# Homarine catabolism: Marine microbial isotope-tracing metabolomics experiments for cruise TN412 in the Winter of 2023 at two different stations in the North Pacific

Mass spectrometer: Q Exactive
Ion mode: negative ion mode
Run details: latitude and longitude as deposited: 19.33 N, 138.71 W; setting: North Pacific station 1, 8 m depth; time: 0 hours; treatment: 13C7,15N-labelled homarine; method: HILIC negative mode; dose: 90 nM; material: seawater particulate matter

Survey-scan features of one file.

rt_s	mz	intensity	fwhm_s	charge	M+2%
833	113.023	2.7e4	9	-	-
834	131.034	8.1e4	12	-	-
834	61.027	7.1e4	9	-	-
834	109.040	5.5e4	30	-	-
834	394.851	5.4e4	64	-	-
834	172.970	4.6e4	10	-	-
834	74.024	4.3e4	15	-	-
834	157.012	3.4e4	19	-	-
834	226.930	2.9e4	18	-	-
834	122.967	2.4e5	129	-	-
834	96.969	1.1e5	66	-	-
834	197.006	3.1e4	7	-	-
834	118.941	3.0e4	5	-	-
834	312.903	3.0e4	9	-	-
834	284.268	2.8e4	14	-	-
836	103.003	2.2e5	11	-	-
836	161.045	3.3e4	12	-	-
837	179.056	1.4e5	10	-	-
837	294.904	9.4e4	24	-	-
837	339.905	3.8e4	26	-	-
837	163.024	3.5e4	10	-	-
837	114.933	3.3e4	12	-	-
837	224.930	3.3e4	17	-	-
838	140.965	7.4e4	102	-	-
838	143.071	3.3e4	19	-	-
838	186.933	2.2e4	9	-	-
839	310.878	3.7e4	22	-	-
840	148.961	4.3e4	11	-	-
840	133.032	2.4e4	8	-	-
841	115.920	3.8e4	26	-	-
842	115.003	1.0e5	12	-	-
844	121.028	2.4e5	8	-	-
844	228.932	2.2e5	127	-	-
844	71.013	6.0e4	53	-	-
844	314.886	3.9e4	27	-	-
845	154.959	4.6e4	69	-	-
845	322.863	3.0e4	7	-	-
847	206.046	6.1e4	9	-	-
847	280.906	3.2e4	7	-	-
848	78.958	4.7e4	19	-	-
848	65.013	4.4e4	10	-	-
849	106.040	1.9e5	5	-	-
849	204.913	8.2e4	72	-	-
849	107.035	5.0e4	8	-	-
849	144.975	3.8e4	27	-	-
849	92.024	2.5e4	6	-	-
849	350.870	2.1e4	7	-	-
851	61.002	1.9e5	7	-	-
851	123.716	2.4e4	8	-	-
852	289.033	1.4e5	17	-	-
852	61.009	3.9e4	17	-	-
853	61.004	6.6e4	12	-	-
853	94.963	2.1e4	10	-	-
853	123.762	2.1e4	9	-	-
854	61.026	5.3e4	14	-	-
854	117.018	4.3e4	44	-	-
854	344.853	2.5e4	9	-	-
854	165.040	2.4e4	15	-	-
855	280.906	2.7e4	10	-	-
856	181.014	4.7e4	11	-	-
857	312.012	3.8e4	42	-	-
857	272.019	3.5e4	37	-	-
857	114.935	3.4e4	28	-	-
857	290.902	2.0e4	6	-	-
858	262.908	1.4e5	119	-	-
858	137.940	1.3e5	121	-	-
858	138.940	3.4e4	10	-	-
859	184.938	8.4e4	80	-	-
860	61.002	2.1e5	7	-	-
860	148.961	3.2e4	24	-	-
861	123.901	4.5e4	47	-	-
861	196.935	4.0e4	49	-	-
861	86.024	3.9e4	17	-	-
862	328.925	6.0e4	93	-	-
862	120.971	5.4e4	11	-	-
862	99.925	4.9e4	91	-	-
862	157.011	3.1e4	10	-	-
862	99.019	2.0e4	6	-	-
863	214.081	1.1e5	6	-	-
863	61.027	7.1e4	23	-	-
863	78.918	2.7e4	17	-	-
865	235.121	4.1e4	43	-	-
865	400.868	2.4e4	8	-	-
865	106.040	1.1e5	9	-	-
865	118.008	4.3e4	36	-	-
868	250.948	5.7e4	39	-	-
868	148.025	3.4e4	21	-	-
868	224.930	3.1e4	6	-	-
868	148.112	3.9e4	10	-	-
868	339.905	3.6e4	30	-	-
868	434.844	2.9e4	11	-	-
868	123.759	2.2e4	15	-	-
869	354.878	3.0e4	9	-	-
870	143.071	2.6e4	17	-	-
870	94.963	2.2e4	5	-	-
871	74.024	4.0e4	28	-	-
872	406.903	3.5e4	38	-	-
872	280.906	3.1e4	14	-	-
873	61.036	7.9e4	21	-	-
874	214.082	1.2e5	8	-	-
874	150.937	3.0e4	12	-	-
875	61.027	6.7e4	9	-	-
875	172.970	5.2e4	38	-	-
876	109.941	3.2e4	39	-	-
876	143.915	2.3e4	10	-	-
877	61.002	1.2e5	4	-	-
877	61.006	4.8e4	17	-	-
878	178.902	3.4e4	28	-	-
879	114.933	5.3e4	34	-	-
879	283.629	3.2e4	10	-	-
879	134.985	3.0e4	8	-	-
880	138.940	3.1e4	25	-	-
881	144.975	3.9e4	18	-	-
882	83.024	2.3e5	6	-	-
882	109.040	1.9e5	4	-	-
882	91.029	1.4e5	4	-	-
882	107.035	1.3e5	6	-	-
882	132.056	1.1e5	5	-	-
882	167.057	4.4e4	30	-	-
882	224.930	3.0e4	17	-	-
882	93.008	3.0e4	8	-	-
883	148.961	2.8e4	10	-	-
883	322.863	3.8e4	43	-	-
884	117.928	8.9e4	91	-	-
884	102.055	3.7e4	12	-	-
884	199.170	2.6e4	7	-	-
885	78.918	5.5e4	13	-	-
885	118.008	3.9e4	22	-	-
885	157.011	3.0e4	11	-	-
885	82.960	2.4e4	9	-	-
886	61.016	4.3e4	6	-	-
886	165.040	2.4e4	13	-	-
886	164.939	2.3e4	7	-	-
887	149.008	1.7e5	13	-	-
887	288.887	4.1e4	44	-	-
887	118.926	2.5e4	9	-	-
888	222.915	2.4e5	127	-	-
888	244.906	5.5e4	54	-	-
888	293.176	3.0e4	6	-	-
889	254.919	5.9e4	36	-	-
889	256.891	5.2e4	26	-	-
889	78.958	3.0e4	8	-	-
890	114.935	3.2e4	11	-	-
891	115.920	3.3e4	29	-	-
892	61.011	4.6e4	8	-	-
892	157.051	2.8e4	4	-	-
892	168.960	2.5e4	18	-	-
893	107.035	1.7e5	4	-	-
893	91.029	1.4e5	5	-	-
893	132.056	1.2e5	4	-	-
893	145.051	7.7e4	4	-	-
893	90.009	4.3e4	4	-	-
893	122.035	4.2e4	4	-	-
893	133.051	4.0e4	6	-	-
893	212.876	3.2e4	7	-	-
893	344.853	3.0e4	15	-	-
893	339.904	2.8e4	11	-	-
894	82.029	5.0e4	5	-	-
894	148.112	4.3e4	22	-	-
894	186.933	3.7e4	8	-	-
894	190.918	3.1e4	31	-	-
895	223.046	6.4e4	8	-	-
895	165.019	3.8e4	28	-	-
896	194.952	3.1e4	64	-	-
897	284.268	3.0e4	6	-	-
898	224.906	1.0e5	4	-	-
899	152.917	1.3e5	5	-	-
899	238.891	1.3e5	4	-	-
899	168.981	9.1e4	5	-	-
899	78.918	2.9e4	6	-	-
899	218.905	1.1e5	4	-	-
899	200.986	1.1e5	5	-	-
899	88.987	9.9e4	5	-	-
899	84.008	8.2e4	5	-	-
900	196.885	2.1e5	5	-	-
903	330.842	2.2e5	6	-	-
919	61.017	2.4e5	9	-	-
919	97.965	2.3e5	8	-	-
919	123.715	1.7e5	8	-	-
920	215.074	2.3e5	14	-	-
922	73.028	2.2e5	31	-	-
922	157.123	2.1e5	8	-	-
925	214.080	1.0e5	4	-	-
926	101.060	2.4e5	20	-	-
927	249.970	1.1e5	10	-	-
928	98.966	1.5e5	15	-	-
928	205.160	9.9e4	101	-	-
930	214.080	1.5e5	68	-	-
930	130.040	7.5e4	5	-	-
930	85.028	7.0e4	13	-	-
930	105.045	1.2e5	6	-	-
930	412.844	1.2e5	9	-	-
930	82.040	7.3e4	6	-	-
931	314.866	9.0e4	10	-	-
931	89.023	7.4e4	28	-	-
931	470.898	6.4e4	10	-	-
931	86.024	6.0e4	18	-	-
932	68.013	1.5e5	20	-	-
932	84.008	7.5e4	51	-	-
932	146.024	3.8e4	17	-	-
